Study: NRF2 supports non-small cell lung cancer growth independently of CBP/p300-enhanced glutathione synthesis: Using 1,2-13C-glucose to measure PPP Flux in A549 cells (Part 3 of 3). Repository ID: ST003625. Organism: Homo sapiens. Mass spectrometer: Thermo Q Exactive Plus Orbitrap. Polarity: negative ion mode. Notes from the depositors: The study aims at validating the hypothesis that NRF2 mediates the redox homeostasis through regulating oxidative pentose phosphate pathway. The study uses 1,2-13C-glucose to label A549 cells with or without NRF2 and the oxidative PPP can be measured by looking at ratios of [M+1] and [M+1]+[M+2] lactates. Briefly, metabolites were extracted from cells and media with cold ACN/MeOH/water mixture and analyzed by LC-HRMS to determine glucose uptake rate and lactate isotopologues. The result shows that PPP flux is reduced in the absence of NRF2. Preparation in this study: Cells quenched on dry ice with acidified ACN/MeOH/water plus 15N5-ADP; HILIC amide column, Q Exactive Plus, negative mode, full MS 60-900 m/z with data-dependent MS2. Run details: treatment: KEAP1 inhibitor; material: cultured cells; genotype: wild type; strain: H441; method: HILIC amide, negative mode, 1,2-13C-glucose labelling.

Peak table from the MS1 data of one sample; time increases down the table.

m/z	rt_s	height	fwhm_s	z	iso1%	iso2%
486.016	274	3.8e5	1	-	-	-
82.015	274	2.9e5	1	-	-	-
679.106	274	3.4e6	2	1	31	-
701.089	274	1.9e6	2	1	31	-
635.143	274	1.1e6	2	-	-	-
700.562	274	5.2e5	2	-	-	-
409.793	274	4.6e5	2	-	-	-
95.981	274	4.3e5	5	-	-	-
587.080	274	3.8e5	2	-	-	-
380.061	274	3.4e5	2	-	-	-
76.519	274	3.3e5	1	-	-	-
115.039	274	2.9e5	3	-	-	-
519.075	274	4.0e6	2	1	20	24
541.058	274	3.2e6	2	-	-	-
497.094	274	2.6e6	2	-	-	-
359.045	274	1.7e6	1	-	-	-
657.125	274	1.4e6	2	-	-	-
304.053	274	1.3e6	2	-	-	-
478.049	274	1.1e6	2	-	-	-
625.068	274	9.5e5	3	-	-	-
842.059	274	4.9e5	3	-	-	-
128.034	275	4.6e6	2	1	11	10
102.055	275	3.9e6	2	1	11	-
623.061	275	3.1e6	2	-	-	-
236.015	275	2.9e6	2	-	-	-
318.018	275	2.7e6	2	-	-	-
705.064	275	1.1e6	2	-	-	-
315.081	275	1.0e6	1	-	-	-
543.064	275	8.6e5	3	-	-	-
337.063	275	7.8e5	2	-	-	-
150.058	275	6.3e5	1	-	-	-
605.054	275	5.8e5	2	-	-	-
140.962	275	4.9e6	1	-	-	-
400.021	275	2.2e6	2	-	-	-
482.024	275	1.9e6	2	-	-	-
564.028	275	1.5e6	2	-	-	-
441.048	275	1.2e6	2	-	-	-
523.051	275	9.4e5	2	-	-	-
660.046	275	2.7e6	2	1	29	-
646.031	275	7.0e5	2	-	-	-
468.703	275	3.7e5	1	-	-	-
222.912	275	6.4e5	8	-	-	-
359.999	275	3.7e5	3	-	-	-
387.052	276	1.5e6	3	-	-	-
742.050	276	1.3e6	2	-	-	-
236.065	276	4.2e5	2	-	-	-
728.033	276	4.0e5	2	-	-	-
61.338	276	3.9e5	3	-	-	-
344.979	276	3.5e5	3	-	-	-
127.005	276	6.3e5	4	-	-	-
223.128	276	6.3e5	6	-	-	-
361.860	276	5.6e5	2	-	-	-
139.806	276	4.4e5	2	-	-	-
97.027	276	3.4e5	2	-	-	-
127.047	277	7.3e5	4	-	-	-
159.029	277	7.0e5	2	-	-	-
117.018	277	5.9e5	2	-	-	-
144.024	277	4.0e5	4	-	-	-
797.042	277	3.7e6	4	1	24	-
222.062	277	3.1e6	2	-	-	-
140.960	277	2.5e6	2	-	-	-
125.023	277	1.9e6	2	-	-	-
305.197	277	1.0e6	5	-	-	-
387.275	277	7.9e5	5	-	-	-
101.023	277	6.2e5	4	-	-	-
129.018	277	4.3e5	2	-	-	-
442.001	277	4.1e5	3	-	-	-
129.055	277	3.9e5	2	-	-	-
701.023	277	3.9e6	5	-	-	-
87.007	277	3.1e6	3	-	-	-
783.026	277	9.9e5	4	-	-	-
539.022	277	8.6e5	3	-	-	-
687.008	277	5.6e5	3	-	-	-
213.186	277	3.1e5	2	-	-	-
61.227	278	3.4e6	5	-	-	-
70.338	278	1.6e6	3	-	-	-
99.007	278	1.2e6	3	-	-	-
879.045	278	9.4e5	3	-	-	-
126.954	278	6.7e5	4	-	-	-
321.080	278	5.1e5	2	-	-	-
68.781	278	4.4e5	3	-	-	-
113.023	278	4.3e5	3	-	-	-
177.040	278	4.2e5	2	-	-	-
97.028	278	3.7e5	1	-	-	-
141.068	278	1.3e6	2	-	-	-
304.852	278	1.0e6	9	-	-	-
469.064	278	7.8e5	3	-	-	-
359.120	278	7.7e5	2	-	-	-
99.005	278	7.4e5	5	-	-	-
386.781	278	7.2e5	8	-	-	-
79.450	278	6.9e5	3	-	-	-
567.006	278	4.1e5	3	-	-	-
468.706	278	3.8e5	3	-	-	-
109.985	278	3.7e5	3	-	-	-
117.258	278	3.7e5	5	-	-	-
538.020	278	2.3e6	5	-	-	-
236.015	278	1.6e6	3	-	-	-
305.005	278	1.3e6	4	-	-	-
468.995	278	8.2e5	1	-	-	-
702.027	278	7.9e5	5	-	-	-
143.023	278	7.8e5	5	-	-	-
155.032	278	6.5e5	3	-	-	-
605.004	278	9.2e5	5	-	-	-
308.031	278	3.8e5	2	-	-	-
635.041	279	1.7e6	5	-	-	-
400.021	279	1.1e6	2	-	-	-
73.028	279	6.5e5	3	-	-	-
621.024	279	5.5e5	3	-	-	-
141.011	279	4.5e6	2	-	-	-
132.029	279	3.6e6	6	-	-	-
140.960	279	2.8e6	1	-	-	-
714.956	279	2.5e6	1	-	-	-
621.961	279	8.5e5	1	-	-	-
618.936	279	8.2e5	1	-	-	-
127.047	279	7.1e5	2	-	-	-
432.948	279	4.4e6	2	-	-	-
632.953	279	3.2e6	1	-	-	-
514.951	279	2.7e6	1	-	-	-
550.949	279	1.7e6	1	-	-	-
692.973	279	1.2e6	1	-	-	-
651.931	279	1.1e6	1	-	-	-
596.954	279	1.0e6	2	-	-	-
580.960	279	1.0e6	1	-	-	-
468.946	279	7.7e5	1	-	-	-
588.905	280	4.9e6	2	-	-	-
342.979	280	3.0e6	2	-	-	-
670.908	280	2.1e6	1	-	-	-
528.926	280	2.1e6	1	-	-	-
492.886	280	1.6e6	2	-	-	-
558.894	280	1.6e6	1	-	-	-
569.928	280	1.6e6	1	-	-	-
610.930	280	1.5e6	1	-	-	-
640.898	280	1.0e6	1	-	-	-
186.938	280	8.5e5	2	-	-	-
574.889	280	8.3e5	2	-	-	-
254.926	280	8.2e5	2	-	-	-
730.846	280	8.1e5	2	-	-	-
566.923	280	7.8e5	1	-	-	-
95.980	280	5.3e5	13	-	-	-
336.930	280	4.9e5	2	-	-	-
552.824	280	3.9e5	1	-	-	-
566.840	280	4.7e6	1	-	-	-
484.920	280	3.0e6	2	-	-	-
410.883	280	2.4e6	2	-	-	-
495.869	280	2.1e6	1	-	-	-
454.868	280	2.1e6	1	-	-	-
525.838	280	2.0e6	1	-	-	-
648.843	280	1.9e6	1	-	-	-
160.961	280	1.6e6	2	-	-	-
555.807	280	1.6e6	1	-	-	-
544.858	280	1.3e6	2	-	-	-
536.870	280	1.3e6	1	-	-	-
626.777	280	1.1e6	1	-	-	-
588.865	280	1.1e6	1	-	-	-
470.821	280	1.1e6	2	-	-	-
388.901	280	1.0e6	2	-	-	-
626.861	280	1.0e6	2	-	-	-
708.781	280	9.6e5	1	-	-	-
324.885	280	8.0e5	2	-	-	-
228.949	280	6.4e5	2	-	-	-
328.963	280	6.3e5	2	-	-	-
470.904	280	5.8e5	2	-	-	-
686.798	280	5.8e5	1	-	-	-
496.807	280	5.2e5	1	-	-	-
127.047	280	5.0e5	2	-	-	-
637.810	280	4.8e5	1	-	-	-
559.831	280	2.9e5	1	-	-	-
432.844	280	3.3e6	1	-	-	-
328.880	280	2.8e6	2	-	-	-
544.774	280	2.7e6	2	-	-	-
503.814	280	1.9e6	1	-	-	-
402.833	280	1.6e6	1	-	-	-
473.845	280	1.6e6	1	-	-	-
443.835	280	1.3e6	1	-	-	-
448.839	280	1.3e6	2	-	-	-
154.061	280	1.2e6	3	-	-	-
514.805	280	1.1e6	1	-	-	-
596.809	280	1.1e6	1	-	-	-
522.876	280	9.8e5	2	-	-	-
544.816	280	9.7e5	1	-	-	-
413.866	280	9.3e5	1	-	-	-
514.847	280	7.5e5	1	-	-	-
585.775	280	7.4e5	1	-	-	-
746.736	280	6.3e5	1	-	-	-
300.936	280	5.6e5	2	-	-	-
492.823	280	5.3e5	2	-	-	-
724.755	280	4.4e5	1	-	-	-
161.956	280	4.2e5	3	-	-	-
451.822	280	3.8e6	2	-	-	-
440.831	280	3.7e6	1	-	-	-
462.813	280	3.6e6	1	-	-	-
642.751	280	3.3e6	2	-	-	-
511.801	280	3.0e6	1	-	-	-
242.965	280	2.7e6	2	-	-	-
306.898	280	2.6e6	2	-	-	-
664.733	280	2.1e6	1	-	-	-
582.772	280	2.0e6	1	-	-	-
571.780	280	2.0e6	1	-	-	-
429.840	280	1.9e6	1	-	-	-
560.790	280	1.8e6	1	-	-	-
